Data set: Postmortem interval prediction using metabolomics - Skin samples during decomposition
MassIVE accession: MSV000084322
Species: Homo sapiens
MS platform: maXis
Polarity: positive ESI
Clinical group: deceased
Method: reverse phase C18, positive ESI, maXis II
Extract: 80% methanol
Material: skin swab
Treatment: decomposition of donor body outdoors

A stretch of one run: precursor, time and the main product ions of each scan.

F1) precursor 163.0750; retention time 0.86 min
[99.080,134] [105.034,779] [127.072,132] [163.073,999]

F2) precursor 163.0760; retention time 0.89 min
[104.997,63] [105.028,183] [145.096,42] [163.073,999]

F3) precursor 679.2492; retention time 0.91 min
[209.040,17] [243.082,13] [244.098,36] [315.051,21] [315.117,16] [315.983,11] [330.216,19] [337.021,47] [337.105,536] [337.270,34] [338.049,15] [338.112,79] [339.087,26] [340.015,17] [357.234,12] [359.881,17] [365.023,22] [365.135,999] [366.035,17] [366.074,50] [366.136,203] [366.960,13] [367.074,12] [367.129,41] [368.141,13] [409.768,13] [414.000,18] [432.056,11] [505.039,18] [567.364,14] [582.898,12]

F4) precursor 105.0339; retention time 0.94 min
[105.033,999]

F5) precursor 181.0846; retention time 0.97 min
[96.051,785] [114.934,999] [141.959,856] [157.052,828] [159.975,500] [162.080,813] [177.973,571]

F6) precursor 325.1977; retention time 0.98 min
[95.060,89] [157.068,36] [163.075,83] [165.011,52] [167.060,92] [174.055,71] [181.068,89] [181.086,161] [209.141,68] [239.010,94] [245.043,54] [247.244,109] [265.022,92] [265.258,105] [267.158,71] [267.272,71] [269.181,26] [271.073,60] [274.132,70] [283.249,65] [296.087,55] [301.048,81] [306.071,57] [323.200,47] [325.200,999]

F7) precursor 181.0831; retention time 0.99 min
[113.963,90] [159.972,176] [163.055,103] [177.980,103] [181.079,999]

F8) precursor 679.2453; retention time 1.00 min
[86.930,16] [228.953,16] [243.099,17] [283.110,16] [285.027,12] [304.034,16] [317.091,17] [322.941,10] [335.231,16] [336.987,23] [337.102,654] [337.206,21] [338.000,12] [338.105,156] [339.105,17] [364.945,11] [364.975,23] [365.011,11] [365.134,999] [366.050,32] [366.131,187] [366.247,20] [367.112,14] [367.146,52] [375.063,15] [391.034,11] [397.005,11] [411.110,12] [435.188,16] [451.129,14] [469.287,12] [473.161,11] [544.091,18]

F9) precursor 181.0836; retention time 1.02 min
[123.035,69] [137.081,88] [159.967,123] [181.083,999]

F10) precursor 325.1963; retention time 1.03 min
[115.072,87] [169.060,63] [177.153,62] [181.070,77] [185.148,81] [195.023,18] [207.020,83] [238.025,46] [244.042,67] [247.170,42] [265.255,78] [266.258,83] [267.284,80] [290.870,71] [294.989,43] [295.026,70] [303.073,81] [309.090,36] [325.198,999]

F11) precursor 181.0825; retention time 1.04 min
[113.959,76] [123.039,92] [159.967,100] [171.103,86] [181.085,999]

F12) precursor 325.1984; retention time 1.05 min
[111.080,116] [115.078,273] [151.991,157] [153.964,104] [156.995,127] [167.001,130] [195.097,157] [197.017,113] [199.095,148] [213.188,125] [219.031,216] [250.076,139] [250.153,92] [265.223,145] [267.050,98] [268.082,133] [270.222,208] [285.270,157] [303.274,116] [304.136,107] [325.200,999]

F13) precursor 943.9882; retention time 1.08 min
[225.103,56] [311.183,71] [315.069,35] [383.067,44] [389.117,51] [394.984,35] [612.990,60] [654.996,48] [673.095,35] [681.133,85] [724.026,50] [845.065,53] [904.028,44] [943.995,999]

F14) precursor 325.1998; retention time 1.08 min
[157.089,155] [187.010,88] [199.189,113] [205.916,97] [213.176,122] [269.093,88] [290.192,90] [295.078,73] [301.068,71] [302.974,65] [322.994,23] [323.138,46] [325.200,999]

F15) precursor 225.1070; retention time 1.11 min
[96.023,94] [149.135,83] [152.014,29] [156.990,57] [182.931,112] [206.064,67] [207.095,90] [207.128,55] [209.172,88] [222.017,37] [225.109,999]

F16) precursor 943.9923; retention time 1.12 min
[107.033,55] [180.087,80] [233.077,57] [234.082,112] [337.114,82] [356.960,40] [358.892,89] [366.153,57] [382.932,82] [408.009,95] [455.139,86] [469.779,69] [541.011,114] [543.889,69] [554.687,86] [559.942,49] [618.186,65] [658.972,86] [708.060,95] [737.162,70] [757.187,69] [846.081,44] [902.029,84] [923.008,91] [943.994,999]

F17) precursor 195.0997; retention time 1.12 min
[116.004,115] [176.134,147] [188.933,225] [195.097,999]

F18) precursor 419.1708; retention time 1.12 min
[160.985,95] [208.979,87] [211.120,84] [229.039,53] [232.992,84] [233.079,999] [234.035,87] [234.077,145] [247.062,61] [261.106,228] [288.199,87] [305.887,24] [369.142,73] [417.068,73] [417.196,92]

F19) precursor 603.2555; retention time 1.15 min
[101.055,72] [136.115,83] [162.881,56] [199.084,53] [233.078,107] [239.099,56] [261.111,306] [265.102,97] [278.071,71] [293.108,63] [337.033,29] [337.071,110] [337.108,112] [337.218,56] [338.089,30] [339.218,80] [346.998,60] [353.145,75] [359.103,48] [365.134,999] [366.134,285] [367.107,59] [367.156,59] [390.975,63] [395.208,41] [411.070,85] [431.157,65] [435.084,60] [453.120,119] [469.148,35] [563.980,26] [568.074,113] [601.305,35]

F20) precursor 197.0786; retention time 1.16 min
[81.071,48] [105.037,310] [123.036,242] [141.057,234] [152.048,258] [156.045,210] [165.049,169] [179.110,205] [197.076,999]

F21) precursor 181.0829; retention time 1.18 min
[89.937,167] [115.038,112] [163.070,121] [163.116,107] [181.085,999]

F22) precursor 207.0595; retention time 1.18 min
[105.039,169] [120.077,282] [160.987,60] [189.082,126] [200.106,266] [207.059,999]

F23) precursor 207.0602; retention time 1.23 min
[145.086,117] [163.119,126] [166.098,106] [181.052,73] [207.057,999]

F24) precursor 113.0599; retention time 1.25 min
[95.058,216] [95.949,58] [113.057,999]

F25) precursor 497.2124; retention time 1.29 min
[163.067,16] [201.016,18] [246.179,31] [261.112,36] [262.109,14] [262.125,14] [263.070,11] [268.955,13] [271.037,22] [290.294,17] [299.007,26] [305.079,16] [311.047,28] [313.031,13] [325.197,27] [330.773,13] [336.763,17] [336.920,23] [336.952,29] [337.013,106] [337.048,93] [337.105,999] [337.168,18] [338.013,35] [338.104,248] [339.129,29] [355.188,21] [356.047,18] [365.136,105] [366.139,46] [366.787,10] [435.285,15] [479.283,16]

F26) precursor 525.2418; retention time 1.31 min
[125.083,26] [192.997,31] [213.113,20] [235.079,24] [257.110,16] [265.011,30] [269.041,26] [295.187,20] [302.070,30] [304.013,17] [313.104,15] [313.246,25] [337.094,113] [338.077,22] [338.109,24] [342.051,15] [351.915,30] [352.069,21] [364.907,33] [365.081,108] [365.135,999] [366.091,53] [366.135,194] [366.212,18] [367.108,20] [367.248,21] [369.121,22] [397.156,18] [407.018,42] [423.116,20] [431.098,16] [459.073,20] [481.320,50] [486.495,17] [522.138,31] [523.301,24]

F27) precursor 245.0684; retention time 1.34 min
[142.825,183] [165.095,217] [167.146,191] [181.058,156] [195.080,153] [217.069,999] [218.030,206] [226.149,95] [235.087,305] [245.070,854]

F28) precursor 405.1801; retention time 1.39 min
[82.934,56] [143.110,42] [163.034,66] [163.058,56] [181.049,47] [182.057,78] [183.098,162] [199.036,76] [199.062,211] [215.020,66] [215.056,81] [217.074,351] [227.060,115] [234.063,45] [235.072,90] [245.024,180] [245.070,999] [246.025,56] [246.064,69] [247.085,84] [247.125,47] [251.052,65] [262.107,68] [263.036,44] [263.081,881] [264.086,117] [279.058,55] [286.086,56] [290.000,48] [326.005,54] [341.161,100] [357.075,48] [359.111,70] [359.162,263] [360.186,98] [361.166,44]

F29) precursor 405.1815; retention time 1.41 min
[105.030,72] [112.036,58] [141.018,65] [143.097,67] [177.045,85] [181.012,52] [181.057,50] [183.103,58] [184.104,107] [199.064,182] [207.059,67] [217.020,51] [217.076,417] [218.082,58] [227.055,101] [233.089,107] [235.081,61] [236.082,84] [244.050,102] [244.997,56] [245.073,999] [246.070,235] [247.029,75] [249.046,48] [263.082,608] [263.211,67] [264.087,88] [267.078,75] [269.101,80] [280.931,50] [318.907,48] [323.156,84] [343.217,92] [359.169,301] [360.178,69] [376.163,48]

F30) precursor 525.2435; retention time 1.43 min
[154.081,36] [183.106,39] [197.022,26] [235.069,24] [243.092,48] [261.067,29] [283.016,26] [289.070,32] [304.751,36] [316.999,36] [319.225,28] [337.031,47] [337.111,269] [338.080,26] [339.115,14] [343.221,37] [365.054,76] [365.141,999] [365.336,12] [366.065,20] [366.141,365] [366.447,14] [366.738,31] [367.147,20] [368.083,21] [368.126,29] [369.433,23] [381.106,33] [443.892,23] [480.197,23] [483.069,26] [492.186,35] [504.316,13] [509.169,23] [518.212,14]

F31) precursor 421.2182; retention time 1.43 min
[180.988,23] [183.083,64] [184.105,58] [209.070,45] [210.074,32] [211.065,47] [217.043,42] [217.085,41] [233.038,55] [233.078,130] [257.058,31] [261.047,56] [261.111,999] [261.962,18] [262.081,48] [262.117,322] [263.112,77] [263.239,17] [283.073,38] [293.099,70] [332.035,57] [340.128,30] [357.069,36] [357.110,33] [357.139,44] [357.960,13] [375.157,78] [396.190,18] [421.218,17]

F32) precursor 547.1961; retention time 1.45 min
[195.029,28] [197.009,19] [213.039,15] [229.025,23] [232.931,24] [233.052,15] [233.080,237] [234.082,76] [235.069,17] [299.089,22] [307.087,33] [335.967,17] [336.920,22] [337.011,30] [337.103,999] [337.377,17] [338.015,27] [338.099,135] [339.028,32] [339.096,48] [339.130,20] [344.152,17] [345.180,28] [347.672,20] [351.094,17] [365.145,17] [386.176,18] [387.137,23] [389.158,19] [393.970,15] [401.130,22] [403.107,17] [407.046,40] [465.152,15] [466.092,29] [545.235,17]

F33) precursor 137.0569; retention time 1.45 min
[118.940,176] [119.050,103] [137.058,999]

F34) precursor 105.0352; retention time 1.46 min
[105.017,352] [105.036,999]

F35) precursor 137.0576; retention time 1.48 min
[136.081,48] [137.051,842] [137.061,999]

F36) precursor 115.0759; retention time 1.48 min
[97.067,261] [115.074,999]

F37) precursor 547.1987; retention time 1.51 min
[115.952,15] [135.004,13] [205.074,12] [233.075,134] [234.076,29] [243.032,12] [244.164,13] [247.101,10] [261.124,19] [293.272,18] [301.022,13] [307.031,12] [307.080,18] [335.185,13] [336.365,11] [336.991,14] [337.032,46] [337.103,999] [338.044,40] [338.107,208] [339.118,10] [340.389,13] [344.965,12] [345.383,10] [355.117,17] [365.101,15] [365.135,13] [374.085,12] [387.024,11] [387.148,17] [405.127,13] [503.071,10] [545.150,13]

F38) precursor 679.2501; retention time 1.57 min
[235.029,20] [273.034,18] [302.924,25] [309.974,20] [323.118,18] [335.184,18] [337.052,74] [337.103,711] [338.107,112] [339.060,17] [339.095,13] [339.122,34] [340.737,12] [357.100,31] [358.095,14] [361.007,13] [363.103,14] [364.189,12] [365.134,999] [365.206,16] [366.135,217] [367.135,43] [367.927,12] [368.031,10] [369.044,14] [384.968,27] [413.163,25] [431.119,14] [470.782,12] [475.122,13] [499.071,12] [506.982,13] [509.063,13] [521.076,22] [523.294,13] [677.248,19]

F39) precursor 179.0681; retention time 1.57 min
[100.089,85] [137.052,93] [143.109,69] [149.098,73] [166.044,123] [179.068,999]

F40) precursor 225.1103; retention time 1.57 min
[131.977,611] [153.014,541] [179.053,870] [179.946,764] [182.982,541] [207.063,999] [207.132,541]
